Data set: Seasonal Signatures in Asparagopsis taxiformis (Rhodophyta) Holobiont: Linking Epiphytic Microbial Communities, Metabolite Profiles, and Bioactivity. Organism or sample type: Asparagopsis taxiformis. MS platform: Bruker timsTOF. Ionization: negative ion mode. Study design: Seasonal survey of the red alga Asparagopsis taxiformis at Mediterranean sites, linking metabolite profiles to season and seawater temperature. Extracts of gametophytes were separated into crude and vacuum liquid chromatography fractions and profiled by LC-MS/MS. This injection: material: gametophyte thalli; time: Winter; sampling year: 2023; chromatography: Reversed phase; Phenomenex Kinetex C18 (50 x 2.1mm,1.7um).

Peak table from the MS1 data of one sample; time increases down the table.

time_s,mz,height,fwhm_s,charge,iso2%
760,452.8183,1.3e3,14,-,-
763,372.8634,1.1e3,11,-,-
764,224.9164,2.6e3,80,-,-
764,330.8807,2.0e3,56,-,-
767,264.9092,2.5e3,67,-,-
768,260.8928,1.2e3,17,-,-
769,158.9443,1.5e3,21,-,-
773,291.8964,1.4e3,8,-,-
779,260.8930,1.4e3,10,-,-
782,255.2339,1.2e3,10,-,-
787,452.8139,1.2e3,25,-,-
788,346.8478,1.7e3,33,-,-
788,176.9361,1.6e3,23,-,-
789,166.9575,1.0e3,7,-,-
794,718.3159,1.1e3,8,-,-
801,255.2337,1.2e3,7,-,-
803,217.0035,4.0e3,49,-,-
805,361.8690,1.5e3,24,-,-
808,235.9055,1.5e3,8,-,-
809,414.8498,1.6e3,11,-,-
809,467.8331,1.3e3,14,-,-
809,264.9265,1.3e3,14,-,-
810,255.2340,1.2e3,8,-,-
811,450.8404,1.6e3,20,-,-
812,328.8807,5.4e3,73,-,-
812,347.8872,1.8e3,27,-,-
812,528.8032,1.1e3,9,-,-
813,394.8520,5.2e3,50,-,-
813,311.8931,1.9e3,34,-,-
813,116.9509,1.7e3,20,-,-
813,381.8690,1.2e3,8,-,-
814,291.8964,2.6e3,29,-,-
814,397.8609,2.0e3,36,-,-
815,500.8161,2.7e3,48,-,-
815,417.8583,2.3e3,27,-,-
815,456.8356,2.1e3,44,-,-
815,310.9358,2.0e3,48,-,-
815,341.8698,1.3e3,13,-,-
816,344.8786,2.1e3,45,-,-
816,306.8981,1.9e3,51,-,-
816,450.8227,1.6e3,36,-,-
816,246.9303,1.4e3,14,-,-
816,308.8853,1.4e3,13,-,-
817,367.8838,1.9e3,24,-,-
817,718.3161,1.6e3,14,-,-
818,144.9652,3.5e3,14,-,-
819,288.8879,3.4e3,55,-,-
819,410.8260,1.4e3,30,-,-
821,546.8261,1.6e3,27,-,-
822,299.0451,3.1e3,13,-,-
822,416.9001,1.5e3,21,-,-
823,301.0528,3.6e3,13,-,-
823,407.0170,2.1e3,7,-,-
823,512.9813,2.0e3,7,-,-
823,447.0097,1.5e3,5,-,-
824,321.0815,1.4e3,5,-,-
825,315.1582,5.1e3,6,-,-
825,182.9891,4.1e3,14,-,-
825,355.1512,2.5e3,5,-,-
825,161.1006,1.3e3,9,-,-
828,416.8429,3.2e3,40,-,-
828,166.9579,2.2e3,53,-,-
829,440.8615,5.1e3,36,-,-
829,612.7979,2.1e3,34,-,-
830,506.8333,3.1e3,35,-,-
830,376.9076,2.0e3,57,-,-
830,244.8756,1.9e3,44,-,-
830,118.9519,1.8e3,65,-,-
830,522.8073,1.6e3,19,-,-
831,350.8713,4.0e3,43,-,-
831,156.9435,2.2e3,82,-,-
832,310.8785,3.7e3,45,-,-
832,458.8287,1.7e3,13,-,-
833,262.9081,1.7e3,50,-,-
833,116.9509,1.4e3,10,-,-
833,540.8142,1.3e3,11,-,-
834,209.1549,2.7e3,6,-,-
834,246.9432,1.5e3,29,-,-
837,265.1484,3.7e3,4,-,-
837,184.9685,1.5e3,30,-,-
837,178.9032,1.4e3,26,-,-
838,206.1554,3.0e3,4,-,-
840,311.1696,3.7e3,6,-,-
840,171.1394,2.5e3,5,-,-
840,138.9109,1.7e3,12,-,-
843,305.2163,4.4e3,7,-,-
844,392.8563,1.8e3,27,-,-
845,325.1849,4.1e3,6,-,-
845,204.9714,1.3e3,6,-,-
849,339.2010,3.1e3,7,-,-
852,473.2834,3.7e3,4,-,-
853,170.8458,1.2e3,8,-,-
856,138.9108,1.7e3,17,-,-
856,443.1428,1.7e3,32,-,-
856,236.1060,1.2e3,6,-,-
857,343.2690,1.4e3,6,-,-
859,199.1711,3.1e3,6,-,-
861,469.2401,2.0e3,43,-,-
862,429.2482,3.3e3,43,-,-
862,740.6424,1.5e3,25,-,-
863,453.2713,2.5e3,27,-,-
863,156.9553,2.0e3,49,-,-
864,468.2899,1.6e3,32,-,-
864,449.2948,1.5e3,20,-,-
864,475.3877,1.4e3,10,-,-
864,343.2687,1.3e3,11,-,-
864,174.8413,1.3e3,14,-,-
864,512.3621,1.1e3,11,-,-
865,533.4074,4.3e3,32,1,-
865,533.3527,3.0e3,34,1,-
865,327.1800,1.8e3,22,-,-
865,419.1526,1.7e3,16,-,-
865,465.2252,1.6e3,25,-,-
865,261.0603,1.6e3,49,-,-
866,330.2916,5.4e3,35,-,-
866,467.2318,2.4e3,33,-,-
866,519.3917,2.4e3,30,-,-
866,225.1866,2.3e3,4,-,-
866,375.2944,2.3e3,30,-,-
866,678.5541,1.6e3,7,-,-
866,489.2695,1.6e3,33,-,-
866,240.0798,1.5e3,8,-,-
866,367.1652,1.5e3,22,-,-
866,535.2130,1.2e3,11,-,-
867,445.2403,3.8e3,27,1,-
867,701.5952,1.8e3,27,-,-
867,641.5743,1.7e3,31,-,-
867,216.8336,1.3e3,9,-,-
867,170.8449,1.2e3,8,-,-
868,172.8435,2.2e3,86,-,-
868,702.5995,1.7e3,21,-,-
868,617.4832,1.6e3,19,-,-
868,430.2507,1.5e3,7,-,-
869,467.2875,5.1e3,35,-,-
869,172.9583,2.5e3,40,-,-
869,510.3652,2.5e3,28,-,-
869,213.1865,2.3e3,5,-,-
869,719.3188,1.9e3,34,-,-
869,719.6008,1.2e3,17,-,-
870,312.2920,3.2e3,33,-,-
871,511.3606,3.0e3,27,-,-
871,134.8949,1.4e3,39,-,-
873,716.5978,5.4e3,33,1,-
873,677.5507,2.6e3,29,-,-
874,221.0677,1.5e3,32,-,-
876,116.9626,1.5e3,37,-,-
878,718.5981,2.6e3,29,-,-
879,239.2020,2.7e3,8,-,-
879,690.2847,1.4e3,16,-,-
880,154.9478,3.0e3,41,-,-
881,119.9472,2.0e3,48,-,-
886,682.6318,1.5e3,40,-,-
887,248.8960,2.0e3,12,-,-
893,450.8312,1.3e3,7,-,-
